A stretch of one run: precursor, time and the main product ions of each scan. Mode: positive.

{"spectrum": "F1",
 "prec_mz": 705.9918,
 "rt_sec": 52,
 "mz": [84.9589,245.8394,350.8927,352.9424,421.3380,501.4784,515.6767,569.8712,602.0166,612.7001,644.0160,645.0199,704.0084,705.9863],
 "intensity": [0.12,0.09,0.09,0.09,0.11,0.09,0.09,0.10,0.13,0.10,1.00,0.21,0.10,0.53]}

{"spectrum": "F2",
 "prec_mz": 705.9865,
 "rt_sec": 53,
 "mz": [191.9646,206.9604,212.9187,414.9242,455.9901,515.8060,518.0016,521.1608,602.0197,641.2639,644.0107,645.0226,646.0207,705.9876],
 "intensity": [0.05,0.05,0.06,0.06,0.06,0.07,0.06,0.05,0.13,0.05,1.00,0.24,0.09,0.43]}

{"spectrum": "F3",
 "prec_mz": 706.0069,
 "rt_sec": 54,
 "mz": [88.1111,334.9352,345.7875,483.8667,518.0026,581.9866,582.0218,602.0233,614.2700,624.7523,644.0126,645.0063,646.0085,662.4102],
 "intensity": [0.05,0.06,0.05,0.06,0.06,0.05,0.08,0.08,0.07,0.05,1.00,0.10,0.13,0.05]}

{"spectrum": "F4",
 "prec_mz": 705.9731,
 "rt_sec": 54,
 "mz": [86.0965,90.9788,372.0365,395.6806,550.0829,562.0052,583.9263,596.7968,602.0286,611.9486,618.8201,644.0076,645.0006,705.9820],
 "intensity": [0.09,0.06,0.05,0.05,0.06,0.07,0.07,0.06,0.10,0.07,0.07,1.00,0.28,0.45]}

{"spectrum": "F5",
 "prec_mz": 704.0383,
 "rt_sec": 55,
 "mz": [125.0288,376.8134,390.7684,437.9767,455.8307,500.9886,527.8026,582.0241,644.0098,645.0049],
 "intensity": [0.06,0.04,0.04,0.04,0.06,0.04,0.04,0.05,1.00,0.17]}

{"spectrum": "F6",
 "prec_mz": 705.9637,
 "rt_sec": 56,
 "mz": [82.9468,186.9564,302.9265,374.9393,435.9841,444.2461,480.9860,526.1247,581.9854,598.7709,608.9524,639.9876,644.0151,645.0182],
 "intensity": [0.07,0.07,0.07,0.08,0.07,0.07,0.07,0.08,0.13,0.07,0.12,0.07,1.00,0.34]}

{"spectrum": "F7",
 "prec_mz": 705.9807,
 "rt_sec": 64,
 "mz": [181.9736,194.9778,336.1734,355.9438,422.8593,424.9780,435.1365,582.0183,602.0101,644.0082,645.0145,664.7031,667.3993,705.9861],
 "intensity": [0.07,0.06,0.06,0.06,0.06,0.07,0.06,0.12,0.06,1.00,0.23,0.07,0.05,0.13]}

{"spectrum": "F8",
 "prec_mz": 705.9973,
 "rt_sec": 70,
 "mz": [86.9067,228.1245,542.0154,595.7551,602.0122,623.8864,629.0227,643.9605,644.0124,644.5370,645.0184,646.0311,667.2764,685.6865],
 "intensity": [0.07,0.06,0.07,0.12,0.21,0.06,0.08,0.12,1.00,0.06,0.32,0.07,0.08,0.06]}

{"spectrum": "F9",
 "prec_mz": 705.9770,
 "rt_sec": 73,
 "mz": [145.9922,209.9449,388.7668,421.9945,425.8729,449.1822,498.0029,602.0175,643.9438,644.0116,645.0209,655.9228,657.9759,705.9822],
 "intensity": [0.05,0.06,0.09,0.05,0.08,0.10,0.07,0.14,0.10,1.00,0.18,0.06,0.06,0.45]}

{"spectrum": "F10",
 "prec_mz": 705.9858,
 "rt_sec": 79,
 "mz": [84.9125,316.9460,332.0926,391.7220,408.9508,477.2168,488.9905,495.9041,574.0168,589.7830,602.0142,644.0054,645.0131,686.9733],
 "intensity": [0.06,0.06,0.10,0.07,0.06,0.07,0.06,0.08,0.06,0.14,0.12,1.00,0.11,0.07]}

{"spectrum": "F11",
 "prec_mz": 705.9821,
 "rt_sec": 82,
 "mz": [83.0189,214.9960,248.9772,347.8880,370.9624,406.8010,429.1199,523.6111,544.8617,602.0344,623.2053,644.0073,645.0113,705.9728],
 "intensity": [0.07,0.08,0.06,0.07,0.11,0.06,0.07,0.09,0.06,0.08,0.06,1.00,0.14,0.24]}

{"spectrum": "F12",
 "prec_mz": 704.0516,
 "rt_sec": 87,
 "mz": [83.0171,254.9254,285.9401,322.8749,331.9626,387.8595,460.8878,519.0148,519.9615,526.8134,602.0178,615.6006,644.0115,645.0134],
 "intensity": [0.07,0.08,0.07,0.08,0.09,0.12,0.07,0.07,0.09,0.07,0.10,0.07,1.00,0.18]}

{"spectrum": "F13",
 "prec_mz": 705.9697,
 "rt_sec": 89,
 "mz": [186.9577,222.9793,247.8995,274.9145,553.0954,567.3444,582.0319,602.0375,612.6896,643.9467,644.0156,645.0135,646.0156,705.9756],
 "intensity": [0.06,0.05,0.05,0.06,0.05,0.06,0.06,0.05,0.06,0.06,1.00,0.22,0.05,0.37]}

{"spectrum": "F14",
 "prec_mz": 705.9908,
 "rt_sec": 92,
 "mz": [83.0204,89.1046,376.4599,421.8197,434.8106,476.8081,492.8018,507.5370,602.0251,622.0298,627.2823,644.0129,645.0080,666.9784],
 "intensity": [0.08,0.11,0.12,0.15,0.08,0.08,0.08,0.08,0.11,0.13,0.08,1.00,0.12,0.09]}

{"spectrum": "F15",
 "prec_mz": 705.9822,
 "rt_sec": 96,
 "mz": [115.0357,455.9837,457.9785,517.9930,602.0227,611.2566,631.2005,643.8807,644.0090,645.0176,665.7700,686.0020,687.0127,705.9828],
 "intensity": [0.05,0.07,0.05,0.06,0.13,0.09,0.05,0.05,1.00,0.06,0.06,0.05,0.04,0.27]}

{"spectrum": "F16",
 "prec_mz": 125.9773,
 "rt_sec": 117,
 "mz": [84.9576,99.0054,102.9670,106.9932,120.9803],
 "intensity": [1.00,0.08,0.13,0.08,0.14]}

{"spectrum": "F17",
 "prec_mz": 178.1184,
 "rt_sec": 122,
 "mz": [91.0520,103.0535,119.0443,131.0023,135.9479,154.9447,158.9691,165.0212,172.9524,178.1207],
 "intensity": [0.05,0.03,0.11,0.10,0.04,0.05,0.06,0.04,0.04,1.00]}

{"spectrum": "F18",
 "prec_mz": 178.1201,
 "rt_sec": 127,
 "mz": [91.0549,119.0443,147.9966,150.0099,154.9399,178.1216],
 "intensity": [0.05,0.22,0.04,0.04,0.03,1.00]}

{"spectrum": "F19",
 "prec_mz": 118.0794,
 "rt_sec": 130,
 "mz": [118.0640,118.0853,118.1157],
 "intensity": [0.11,1.00,0.03]}

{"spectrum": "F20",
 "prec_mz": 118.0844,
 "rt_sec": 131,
 "mz": [91.0490,100.5921,118.0842],
 "intensity": [0.05,0.18,1.00]}

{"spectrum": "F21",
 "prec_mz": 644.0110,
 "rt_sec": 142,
 "mz": [128.9824,223.8910,228.9101,369.9120,380.9341,383.9930,404.7981,415.1880,435.9685,454.5438,511.3327,541.0077,640.9674,644.0083],
 "intensity": [0.06,0.05,0.06,0.05,0.07,0.05,0.05,0.06,0.05,0.06,0.07,0.05,0.05,1.00]}

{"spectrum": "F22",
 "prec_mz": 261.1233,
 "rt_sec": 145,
 "mz": [114.0880,160.9906,224.1230,239.2494,241.0948],
 "intensity": [0.83,0.53,0.49,1.00,0.77]}

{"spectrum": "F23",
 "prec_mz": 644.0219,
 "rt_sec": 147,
 "mz": [217.0804,273.0128,359.9037,360.0067,406.9018,408.9853,480.7592,530.8218,530.8868,538.0154,542.0309,584.0774,602.0295,641.0032],
 "intensity": [0.47,0.57,0.47,0.47,0.62,0.49,0.47,0.60,0.47,0.68,0.89,0.45,0.60,1.00]}

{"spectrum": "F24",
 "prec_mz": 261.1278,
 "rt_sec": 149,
 "mz": [166.9377,197.0075,201.0999,255.9101,261.1311],
 "intensity": [0.09,0.09,0.14,0.05,1.00]}

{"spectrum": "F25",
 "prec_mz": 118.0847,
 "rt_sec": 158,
 "mz": [102.0596,118.0840],
 "intensity": [0.05,1.00]}

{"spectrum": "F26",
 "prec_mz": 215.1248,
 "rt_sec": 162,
 "mz": [81.0671,83.0849,133.9236,193.9291,196.1271,213.1456,215.1218],
 "intensity": [0.08,0.06,0.05,0.11,0.15,0.08,1.00]}

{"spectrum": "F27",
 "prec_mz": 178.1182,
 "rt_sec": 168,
 "mz": [102.9444,116.9724,117.0250,119.0470,130.9980,137.9644,154.9347,167.0608,178.1210],
 "intensity": [0.11,0.13,0.05,0.25,0.07,0.08,0.08,0.13,1.00]}

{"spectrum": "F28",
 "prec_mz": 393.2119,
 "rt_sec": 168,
 "mz": [158.9951,182.9771,211.9021,254.9204,258.9958,271.9321,320.9057,331.9947,345.2030,347.0269,348.0042,356.9122,368.9713,393.2083],
 "intensity": [0.07,0.07,0.06,0.07,0.07,0.06,0.06,0.07,0.10,0.06,0.07,0.08,0.08,1.00]}

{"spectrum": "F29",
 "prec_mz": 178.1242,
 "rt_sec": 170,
 "mz": [88.0389,91.0532,118.9176,119.0500,120.0519,143.0570,159.0071,160.0832,178.1203],
 "intensity": [0.09,0.07,0.05,0.10,0.10,0.14,0.07,0.08,1.00]}

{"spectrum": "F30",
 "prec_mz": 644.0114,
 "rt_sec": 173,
 "mz": [129.1049,246.8784,386.8565,393.9728,397.9606,450.1076,479.6953,510.8091,518.0076,617.9937,624.6122,640.9795,641.5125,644.0123],
 "intensity": [0.09,0.08,0.08,0.07,0.08,0.11,0.08,0.08,0.08,0.08,0.08,0.14,0.22,1.00]}

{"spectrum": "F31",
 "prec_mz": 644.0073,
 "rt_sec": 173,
 "mz": [290.9239,314.9395,446.9846,494.2064,494.9634,518.0056,552.5697,565.0662,574.8131,628.6837,636.1188,641.0115,641.5226,644.0084],
 "intensity": [0.07,0.07,0.09,0.08,0.08,0.08,0.09,0.08,0.07,0.15,0.08,0.19,0.09,1.00]}

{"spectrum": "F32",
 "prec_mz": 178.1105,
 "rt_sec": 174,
 "mz": [91.0524,115.9999,119.0469,136.9350],
 "intensity": [0.82,1.00,0.97,0.52]}

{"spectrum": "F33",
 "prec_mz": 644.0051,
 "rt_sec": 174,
 "mz": [312.9972,343.9585,344.9620,390.8835,406.0032,476.6979,478.9028,511.4195,514.8593,543.0414,566.0699,601.5974,630.9871,640.9952],
 "intensity": [0.78,0.73,0.67,0.87,0.78,0.60,0.67,0.71,0.84,0.64,0.64,0.60,1.00,0.93]}

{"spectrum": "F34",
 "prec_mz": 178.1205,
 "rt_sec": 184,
 "mz": [91.0545,119.0439,137.9174,149.0114,178.1225],
 "intensity": [0.10,0.23,0.08,0.15,1.00]}

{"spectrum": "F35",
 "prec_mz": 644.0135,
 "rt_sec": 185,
 "mz": [186.9605,312.7758,415.0081,473.2157,492.7444,559.5889,562.4150,567.3989,571.9355,581.9205,602.0190,602.7604,641.0003,644.0081],
 "intensity": [0.08,0.07,0.07,0.10,0.08,0.08,0.11,0.07,0.09,0.09,0.40,0.09,0.15,1.00]}

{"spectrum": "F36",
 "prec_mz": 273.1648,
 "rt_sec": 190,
 "mz": [136.9716,143.9923,165.0040,167.0192,173.9860,198.0512,230.9573,254.1358,273.1670],
 "intensity": [0.04,0.04,0.07,0.04,0.05,0.08,0.08,0.07,1.00]}

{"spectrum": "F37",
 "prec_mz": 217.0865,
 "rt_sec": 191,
 "mz": [124.9889,174.9523,176.0488,199.9895,210.9507],
 "intensity": [0.53,0.49,1.00,0.69,0.37]}

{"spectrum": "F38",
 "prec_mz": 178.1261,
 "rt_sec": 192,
 "mz": [77.0015,115.9990,119.0458,128.9499,140.0617,154.9431,159.0032,160.9088,163.1191],
 "intensity": [0.36,0.19,1.00,0.21,0.35,0.27,0.26,0.25,0.27]}

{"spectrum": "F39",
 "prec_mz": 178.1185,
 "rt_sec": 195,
 "mz": [92.0977,93.0669,115.9791,136.9276,141.0011,143.9729,149.0128,178.1209],
 "intensity": [0.11,0.05,0.07,0.13,0.07,0.06,0.07,1.00]}

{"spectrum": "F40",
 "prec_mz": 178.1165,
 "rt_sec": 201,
 "mz": [91.0521,119.0462,136.9283,157.9666,178.1182],
 "intensity": [0.08,0.22,0.06,0.06,1.00]}

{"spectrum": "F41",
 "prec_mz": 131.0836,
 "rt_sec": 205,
 "mz": [78.0130,86.0955,131.0828],
 "intensity": [0.09,0.15,1.00]}

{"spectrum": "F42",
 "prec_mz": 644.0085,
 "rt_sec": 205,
 "mz": [264.9329,275.0727,307.0451,374.9853,376.9420,407.0169,458.4740,458.9297,490.8934,514.6627,548.9344,602.0157,603.0360,644.0114],
 "intensity": [0.08,0.12,0.09,0.08,0.07,0.08,0.10,0.12,0.09,0.08,0.07,0.17,0.08,1.00]}

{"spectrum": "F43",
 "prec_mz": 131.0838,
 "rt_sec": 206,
 "mz": [84.9563,86.0816,86.0945,108.0118,115.0478,119.0081,122.0172,125.0000,131.0823],
 "intensity": [0.09,0.06,0.15,0.11,0.06,0.08,0.13,0.06,1.00]}

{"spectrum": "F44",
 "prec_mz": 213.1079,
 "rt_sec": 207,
 "mz": [83.0203,84.9560,99.9845,125.9883,143.9981,147.0838,159.0150,167.9350,177.1066,189.0355,194.9050,195.1274,197.0219,213.1085],
 "intensity": [0.06,0.07,0.06,0.06,0.07,0.09,0.09,0.06,0.07,0.06,0.07,0.06,0.07,1.00]}

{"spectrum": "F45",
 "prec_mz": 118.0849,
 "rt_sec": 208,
 "mz": [91.0528,115.0506,118.0848],
 "intensity": [0.04,0.12,1.00]}

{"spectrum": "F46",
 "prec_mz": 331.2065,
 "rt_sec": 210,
 "mz": [124.0884,125.9843,127.0683,133.0961,183.1011,184.9567,217.9868,228.1546,238.0516,255.9161,266.9439,273.2601,306.9405,331.2103],
 "intensity": [0.08,0.10,0.08,0.09,0.12,0.09,0.09,0.11,0.11,0.08,0.11,0.09,0.10,1.00]}

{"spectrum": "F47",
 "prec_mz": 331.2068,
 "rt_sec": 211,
 "mz": [111.0725,113.0039,123.0768,125.0295,135.1174,140.9940,148.0740,227.0183,264.8968,269.0180,287.0795,288.0928,301.1937,331.2069],
 "intensity": [0.07,0.05,0.07,0.07,0.06,0.05,0.07,0.06,0.05,0.05,0.07,0.05,0.07,1.00]}

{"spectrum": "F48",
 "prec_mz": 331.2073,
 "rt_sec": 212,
 "mz": [105.0685,157.1214,228.9143,229.0516,235.9223,248.0815,261.0578,265.0417,266.9075,268.2660,329.1891,331.2070],
 "intensity": [0.03,0.04,0.04,0.03,0.03,0.04,0.05,0.03,0.04,0.03,0.15,1.00]}

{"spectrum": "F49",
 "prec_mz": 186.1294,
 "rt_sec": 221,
 "mz": [127.0942,133.9465,145.1015,159.0045,162.0063,163.1129,163.9400,164.1184,181.0995,181.9774,186.1301],
 "intensity": [0.09,0.05,0.27,0.05,0.11,1.00,0.07,0.11,0.07,0.07,0.24]}

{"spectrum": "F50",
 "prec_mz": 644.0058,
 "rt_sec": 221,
 "mz": [162.0750,202.0126,216.9033,225.9313,227.8887,290.8713,320.7996,460.3013,544.5795,555.5256,581.3333,623.0414,641.0052,644.0054],
 "intensity": [0.11,0.10,0.10,0.08,0.08,0.09,0.09,0.09,0.13,0.11,0.11,0.08,0.11,1.00]}

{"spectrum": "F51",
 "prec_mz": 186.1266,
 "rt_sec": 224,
 "mz": [83.0883,95.0165,127.0927,131.0885,145.1020,145.9250,154.9611,159.0016,159.9682,162.0055,163.1137,163.9391,181.1309,183.0038],
 "intensity": [0.10,0.09,0.15,0.08,0.30,0.10,0.07,0.08,0.08,0.09,1.00,0.13,0.23,0.08]}

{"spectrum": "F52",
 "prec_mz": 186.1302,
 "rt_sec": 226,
 "mz": [75.0269,77.0060,79.0159,93.0335,127.0918,128.9439,144.9935,145.1003,155.0670,163.0825,163.1136,164.1132,181.1223,186.1268],
 "intensity": [0.11,0.08,0.09,0.18,0.36,0.10,0.08,0.24,0.15,0.10,1.00,0.09,0.37,0.11]}

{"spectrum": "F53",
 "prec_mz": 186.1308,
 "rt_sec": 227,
 "mz": [75.0249,96.0149,97.9641,126.9676,127.0895,128.9474,143.0880,145.1034,163.1130,163.9279,169.9791,181.1266,181.9519,186.1274],
 "intensity": [0.08,0.05,0.06,0.06,0.07,0.05,0.06,0.27,1.00,0.06,0.06,0.29,0.10,0.18]}

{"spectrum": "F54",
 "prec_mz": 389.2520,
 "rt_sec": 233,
 "mz": [120.9758,193.1908,195.0633,241.0840,254.9263,262.8766,303.0675,303.7464,324.1685,346.9875,360.0122,364.1710,377.0222,389.2465],
 "intensity": [0.06,0.07,0.07,0.10,0.11,0.10,0.07,0.10,0.06,0.07,0.06,0.07,0.06,1.00]}

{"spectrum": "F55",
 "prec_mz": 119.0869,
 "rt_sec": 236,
 "mz": [92.0730,116.9653,119.0870],
 "intensity": [0.37,0.28,1.00]}

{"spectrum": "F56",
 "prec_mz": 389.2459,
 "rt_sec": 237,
 "mz": [105.0669,145.0659,166.9816,243.0637,247.9362,318.1303,324.8977,342.9697,356.6804,359.0735,379.0136,387.2367,389.2506],
 "intensity": [0.05,0.07,0.10,0.06,0.06,0.08,0.05,0.10,0.10,0.06,0.06,0.17,1.00]}

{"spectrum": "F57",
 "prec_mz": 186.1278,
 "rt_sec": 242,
 "mz": [89.0379,125.9838,127.0910,135.0855,144.9898,145.1033,153.0926,156.0488,161.9689,163.0868,163.1125,174.9790,181.1242,186.1303],
 "intensity": [0.10,0.05,0.19,0.06,0.05,0.26,0.05,0.05,0.10,0.06,1.00,0.05,0.39,0.12]}

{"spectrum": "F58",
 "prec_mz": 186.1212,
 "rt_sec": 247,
 "mz": [77.0043,84.9565,89.0398,127.0932,135.9464,140.9850,143.9916,145.1056,159.0037,163.1126,163.9290,179.9783,181.1224,182.1147],
 "intensity": [0.05,0.06,0.10,0.17,0.05,0.08,0.05,0.44,0.08,1.00,0.09,0.07,0.41,0.06]}

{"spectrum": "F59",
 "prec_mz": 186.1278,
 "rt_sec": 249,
 "mz": [75.0230,77.0053,95.0147,121.0638,126.9651,127.0926,128.0883,143.9985,145.1029,159.0068,163.1124,164.1160,181.1304,186.1315],
 "intensity": [0.09,0.08,0.10,0.17,0.10,0.25,0.11,0.09,0.31,0.10,1.00,0.13,0.15,0.13]}

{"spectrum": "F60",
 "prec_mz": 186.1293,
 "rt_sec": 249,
 "mz": [75.0248,79.0184,89.0413,99.0608,127.0900,128.9630,145.0974,147.1581,163.1150,164.1134,177.0133,181.1222,183.1259,186.1294],
 "intensity": [0.20,0.08,0.09,0.09,0.27,0.06,0.14,0.06,1.00,0.14,0.06,0.31,0.05,0.19]}

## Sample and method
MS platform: maXis
Study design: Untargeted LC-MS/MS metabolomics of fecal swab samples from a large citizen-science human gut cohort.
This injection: run type: blank
Project: AmericanGut3K dataset
Repository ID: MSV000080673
